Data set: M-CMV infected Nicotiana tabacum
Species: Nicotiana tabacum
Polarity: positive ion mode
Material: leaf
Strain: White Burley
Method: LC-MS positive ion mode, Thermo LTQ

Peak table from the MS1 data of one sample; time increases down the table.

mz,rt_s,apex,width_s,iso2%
154.8,1,4.4e5,2,-
136.9,1,2.0e5,2,-
182.8,1,1.1e5,2,-
165.0,1,9.2e4,2,-
194.2,32,9.6e4,3,-
146.1,33,9.0e5,5,-
156.7,33,3.1e5,5,-
120.1,33,9.0e4,5,-
138.8,33,3.7e6,4,2
180.8,33,8.3e5,4,-
164.8,33,8.2e5,5,-
218.9,33,7.8e5,5,-
166.1,33,5.5e5,5,-
220.9,33,2.6e5,5,-
232.8,33,2.3e5,5,-
178.9,33,2.2e5,5,-
248.8,33,2.0e5,5,-
134.9,33,1.5e5,5,-
262.8,33,1.3e5,5,-
235.8,33,1.3e5,5,-
249.9,33,1.3e5,3,-
246.9,33,1.1e5,5,-
148.4,33,8.4e4,3,-
278.5,33,8.0e4,4,-
122.9,33,6.0e6,5,14
150.9,33,3.0e6,5,-
184.6,33,6.2e5,4,-
138.1,33,5.1e5,6,-
119.0,33,2.9e5,4,-
133.0,33,2.1e5,5,-
180.1,33,1.9e5,5,-
156.0,33,1.1e5,4,-
348.5,33,8.0e4,5,-
166.7,34,4.0e6,4,-
136.8,34,1.6e6,5,-
152.9,34,9.3e5,5,-
194.7,34,6.3e5,4,-
104.9,34,6.2e5,5,16
120.9,34,5.8e5,5,-
148.9,34,3.6e5,5,-
234.1,34,2.4e5,4,-
250.7,34,2.1e5,5,-
89.0,34,3.9e5,5,-
147.1,34,1.6e5,6,-
236.8,34,1.5e5,6,-
183.9,34,1.4e5,2,-
142.9,34,8.7e4,4,-
234.8,35,8.0e5,5,-
219.9,35,2.6e5,5,-
321.0,37,1.5e5,2,-
337.0,37,9.3e4,2,-
112.0,37,1.2e5,4,-
404.8,37,1.0e5,2,-
572.7,37,8.1e4,2,-
544.7,38,2.1e5,2,-
168.8,38,1.4e6,2,-
206.9,38,1.0e6,2,26
290.9,38,9.1e5,2,-
542.7,38,4.7e5,2,-
374.8,38,4.6e5,2,-
84.9,38,1.9e5,4,-
626.7,38,1.7e5,2,-
376.8,38,1.6e5,2,-
460.8,38,1.6e5,2,-
710.6,38,1.3e5,2,-
628.7,38,1.3e5,2,25
526.8,38,9.1e4,2,-
712.6,38,8.9e4,1,-
275.0,38,8.3e4,2,-
191.0,38,8.0e4,2,-
112.9,38,2.0e5,1,-
196.9,38,1.7e5,1,-
280.9,38,1.6e5,2,-
458.8,38,1.3e5,2,-
532.8,38,1.2e5,1,-
448.7,38,1.1e5,2,-
366.9,38,1.0e5,3,-
199.0,38,8.7e4,1,-
189.2,38,8.5e4,2,-
170.9,39,4.5e5,2,15
175.1,39,2.7e5,1,-
177.0,39,1.7e5,2,-
219.2,39,1.4e5,1,-
114.9,39,1.1e5,1,-
133.1,39,2.3e6,1,-
134.0,39,5.3e5,1,-
185.0,39,5.2e5,1,-
225.1,39,4.6e5,1,4
90.0,39,2.1e5,2,-
265.1,39,1.5e5,1,-
292.3,39,1.0e5,3,-
147.1,40,5.9e6,2,-
104.0,40,5.6e6,2,10
293.0,40,1.0e6,1,-
278.9,40,3.3e5,2,-
184.1,40,2.0e5,1,-
202.0,40,2.4e5,3,-
148.1,41,1.6e6,2,-
205.1,41,1.4e6,4,6
120.0,41,6.8e5,2,3
170.0,41,5.3e5,3,-
357.1,41,2.9e5,3,-
188.0,41,1.6e5,3,-
307.0,41,1.5e5,2,-
356.3,41,1.5e5,2,-
339.2,41,1.4e5,2,7
375.0,41,1.4e5,3,-
187.3,41,1.2e5,3,-
334.9,41,1.0e5,2,-
290.9,41,2.3e5,2,-
201.2,41,9.1e4,2,-
169.1,42,3.6e5,3,-
163.0,42,3.1e5,4,-
204.2,42,1.9e5,4,-
246.3,42,1.0e5,2,-
145.0,42,1.0e5,3,-
265.1,42,9.7e4,2,-
198.0,43,8.5e5,3,3
309.2,43,1.9e5,2,-
118.0,43,5.4e5,2,-
242.1,43,2.5e5,2,3
137.0,43,1.9e5,2,-
138.0,44,2.5e5,2,-
154.1,44,1.1e5,3,-
191.1,44,1.9e5,2,-
357.3,44,1.7e5,2,-
93.0,44,1.4e5,3,3
160.1,44,8.2e4,2,-
374.3,44,2.2e5,3,-
230.9,45,1.6e5,2,-
116.0,45,1.4e6,2,-
434.1,45,5.9e5,3,5
417.0,45,1.2e5,3,4
86.0,46,6.6e5,2,-
234.1,46,1.4e5,2,-
272.1,46,4.0e5,2,-
193.0,46,2.7e5,3,-
226.1,46,3.7e5,3,-
98.0,46,3.7e5,2,-
286.1,47,7.6e5,2,3
210.1,48,2.1e6,2,2
118.0,48,3.0e5,2,-
274.2,48,1.7e5,3,-
184.1,48,8.4e4,2,-
131.1,49,7.9e5,2,8
175.2,49,4.3e5,2,-
174.1,49,3.4e5,2,-
360.1,49,1.1e5,3,8
335.1,50,1.5e5,2,-
168.0,50,1.5e5,3,-
255.2,51,6.1e5,2,2
144.0,51,2.9e5,2,-
150.1,51,3.0e5,2,-
277.2,51,1.4e5,2,-
179.2,51,1.1e5,2,-
172.1,52,2.2e5,2,-
272.1,52,1.3e5,2,-
330.2,52,2.9e5,2,3
102.0,53,1.0e6,2,-
83.9,53,1.0e6,2,-
152.0,53,2.8e6,3,-
134.9,53,2.6e5,3,-
321.9,53,1.7e5,4,-
161.1,54,1.3e5,2,-
136.0,55,5.0e6,2,-
330.1,55,2.1e5,2,-
146.1,58,3.8e5,2,-
118.0,58,4.2e6,2,1
244.1,58,2.8e5,2,25
235.0,58,1.5e5,2,-
256.1,60,5.3e5,2,8
242.0,60,1.3e5,2,-
130.1,60,1.8e5,3,-
515.4,60,4.7e5,2,6
279.1,62,2.1e5,21,-
90.9,63,9.6e4,20,-
132.1,64,4.2e5,2,-
168.1,64,3.2e5,2,-
170.0,65,5.1e6,2,1
338.8,65,4.5e5,2,-
149.1,66,3.1e6,2,-
515.4,67,5.6e5,2,6
102.1,67,1.8e5,2,-
240.2,67,2.2e5,2,-
153.0,68,2.3e7,2,5
304.9,68,1.3e6,2,7
304.1,68,2.0e5,3,-
356.1,69,8.8e4,1,-
179.1,69,5.0e5,2,-
341.2,69,3.9e5,1,2
515.4,69,2.0e5,2,-
163.1,70,8.0e7,2,1
324.8,70,4.3e6,2,1
323.8,70,7.8e5,2,-
360.9,70,2.6e5,2,24
195.2,70,8.4e4,2,-
235.8,72,1.2e5,7,-
222.0,72,3.0e5,2,-
93.0,73,5.5e5,4,-
341.3,73,1.5e5,2,-
515.4,73,1.8e5,2,-
210.0,76,6.1e5,6,4
515.4,76,2.4e6,1,6
258.3,77,1.2e5,2,-
202.2,78,7.0e5,2,-
124.0,79,2.7e5,2,3
179.0,79,7.9e5,2,-
332.3,79,5.2e5,1,3
357.3,79,2.6e5,3,5
130.0,80,1.5e5,2,-
161.1,80,6.7e6,2,-
515.4,80,8.8e5,1,7
147.0,80,2.1e5,3,-
233.9,80,1.0e5,2,-
459.4,82,9.4e4,1,10
186.1,82,5.5e6,2,2
371.0,82,8.5e5,2,5
185.2,82,1.0e5,3,-
138.1,82,3.0e6,2,1
367.0,82,3.0e5,2,5
182.0,83,1.3e6,2,-
429.9,83,2.6e5,2,-
245.0,83,8.3e5,2,3
488.9,83,4.5e5,1,3
425.9,83,1.6e5,2,-
261.9,84,1.5e5,2,-
177.1,84,1.3e5,2,-
256.0,85,3.3e5,2,5
136.0,86,9.2e4,2,-
599.5,87,1.4e5,2,-
226.1,87,9.5e4,2,-
205.0,87,3.2e5,2,-
168.1,87,1.4e5,2,-
176.1,88,1.6e5,2,-
166.1,89,1.0e5,2,-
132.0,90,5.7e6,2,1
262.9,90,2.9e5,2,-
96.0,92,3.1e5,3,-
348.2,92,8.2e4,2,-
268.4,92,4.0e5,3,-
207.9,92,1.0e5,2,-
135.0,92,2.6e7,2,1
269.0,92,1.3e6,2,2
265.2,92,1.2e5,2,-
265.9,93,4.5e5,2,-
132.1,93,5.7e6,2,-
263.1,93,1.3e5,2,-
180.0,94,8.3e4,3,-
168.1,95,5.8e5,2,-
126.0,96,1.1e5,2,-
304.1,98,8.2e4,9,-
169.1,99,2.9e5,2,-
237.9,100,2.9e5,1,-
474.4,100,1.8e5,2,6
88.1,100,2.2e5,2,-
270.1,101,1.3e5,2,-
96.0,102,4.1e5,12,-
168.1,102,8.0e4,2,-
88.0,104,2.5e7,2,-
211.0,104,1.6e5,2,-
161.0,104,1.2e5,3,-
282.2,106,1.0e5,3,-
789.6,106,2.9e5,2,15
270.1,106,2.8e5,2,5
403.7,106,8.6e4,2,-
96.1,108,6.2e5,8,-
237.0,108,1.2e5,3,-
91.0,108,8.6e4,15,-
220.1,109,8.8e5,2,8
439.1,109,1.5e5,2,15
789.6,109,2.2e5,2,12
403.9,109,1.6e5,1,-
627.6,112,3.1e5,2,8
174.1,114,7.6e6,2,1
173.1,114,3.6e6,2,-
347.1,114,4.1e5,2,3
346.2,114,3.6e5,2,-
345.2,114,2.9e5,2,-
344.2,114,1.6e5,2,-
343.3,114,8.0e4,1,-
172.2,115,2.1e6,2,-
171.1,115,7.5e5,2,-
243.3,115,2.5e5,2,7
95.6,115,1.7e5,4,-
339.1,115,1.0e5,2,15
166.0,116,1.3e7,2,1
330.9,116,9.8e5,2,3
627.6,116,2.1e5,3,9
188.1,116,1.2e5,2,-
304.1,119,9.5e4,15,-
122.0,120,1.8e7,2,-
242.9,120,4.7e5,2,-
334.1,120,2.1e5,2,5
194.9,120,2.0e5,2,-
260.2,120,1.4e5,2,-
400.0,121,9.9e4,3,-
348.1,122,1.9e5,2,-
95.8,123,3.7e5,8,-
184.1,124,1.0e5,2,-
316.3,125,1.1e5,2,10
220.2,126,8.8e5,2,2
461.1,126,9.7e4,2,-
242.2,126,8.0e4,2,-
265.3,127,1.7e5,2,-
250.2,129,4.2e5,2,22
229.0,129,8.8e4,2,-
448.4,130,2.7e5,2,4
475.4,131,1.2e5,2,6
391.4,131,1.8e5,3,6
319.2,133,3.4e5,2,4
96.0,133,5.2e5,3,-
298.1,134,9.7e4,2,-
161.0,136,4.5e5,1,-
370.1,136,8.2e4,2,17
210.1,136,9.3e6,2,2
419.2,136,1.6e6,2,5
209.2,136,8.4e5,2,-
418.3,136,3.6e5,2,-
95.6,137,2.6e5,27,-
414.1,137,1.2e5,2,-
205.1,137,2.7e6,2,1
409.0,137,2.5e5,3,-
316.4,139,3.5e5,2,-
194.0,141,1.7e5,2,-
96.1,141,5.8e5,4,-
318.1,142,2.1e5,2,6
102.0,142,1.6e5,15,-
300.4,142,1.3e5,2,-
130.1,143,1.0e6,2,-
152.1,144,8.9e4,2,-
231.2,145,7.9e4,2,-
174.1,146,1.2e5,2,-
295.0,148,1.1e5,3,-
372.0,149,6.8e5,2,-
355.0,149,2.2e5,2,6
371.3,149,1.5e5,2,-
726.0,149,1.1e5,2,-
114.0,152,7.0e5,2,-
227.1,152,9.3e4,2,-
300.3,152,9.6e4,2,-
304.1,153,1.5e5,7,-
318.1,153,3.3e5,2,3
181.1,153,1.0e5,3,-
197.1,157,1.0e6,2,-
198.0,157,3.7e5,2,-
404.0,157,2.2e5,2,-
196.0,157,1.7e5,4,-
214.0,157,8.1e4,2,-
450.2,158,1.7e5,2,6
284.1,158,8.2e4,2,22
170.1,158,8.5e5,2,-
187.0,158,7.8e5,2,-
360.1,158,2.7e5,2,-
337.0,158,1.3e5,2,-
192.2,158,1.0e5,2,-
337.9,158,1.0e5,2,-
169.1,159,3.1e6,2,-
186.0,159,2.7e6,2,-
191.1,159,3.6e5,2,-
358.4,159,9.3e4,2,-
96.1,159,7.0e5,11,-
168.3,159,5.8e5,2,-
353.0,159,2.0e5,2,-
375.1,159,1.6e5,2,-
376.1,159,8.3e4,2,-
185.1,160,1.1e7,2,-
368.9,160,3.8e6,2,4
202.0,160,3.2e6,2,-
391.0,160,8.7e5,2,4
368.1,160,7.9e5,2,-
207.1,160,6.3e5,2,-
201.2,160,3.5e5,2,-
385.9,160,3.0e5,2,-
623.1,160,2.4e5,2,6
385.0,160,2.0e5,1,-
385.6,160,3.2e5,4,-
367.4,160,1.6e5,3,-
291.2,161,9.0e4,2,-
95.6,163,2.4e5,3,-
195.9,163,8.5e4,6,-
344.3,164,1.3e5,2,-
347.3,165,8.3e4,2,-
398.2,167,1.9e5,2,-
222.1,167,1.4e5,2,-
478.1,167,1.2e5,2,-
200.1,167,2.6e7,2,-
202.1,167,8.9e6,2,1
398.9,167,1.3e6,2,-
400.8,167,9.0e5,2,16
402.1,167,1.9e5,4,-
272.9,167,1.3e5,2,-
411.4,169,1.7e5,2,-
406.1,170,4.4e5,2,3
169.0,170,2.7e5,3,-
370.1,170,1.7e5,2,11
312.3,170,1.1e5,2,-
430.4,170,8.6e4,2,-
252.1,171,1.6e5,2,-
257.2,171,1.2e5,2,-
188.1,172,9.0e4,2,-
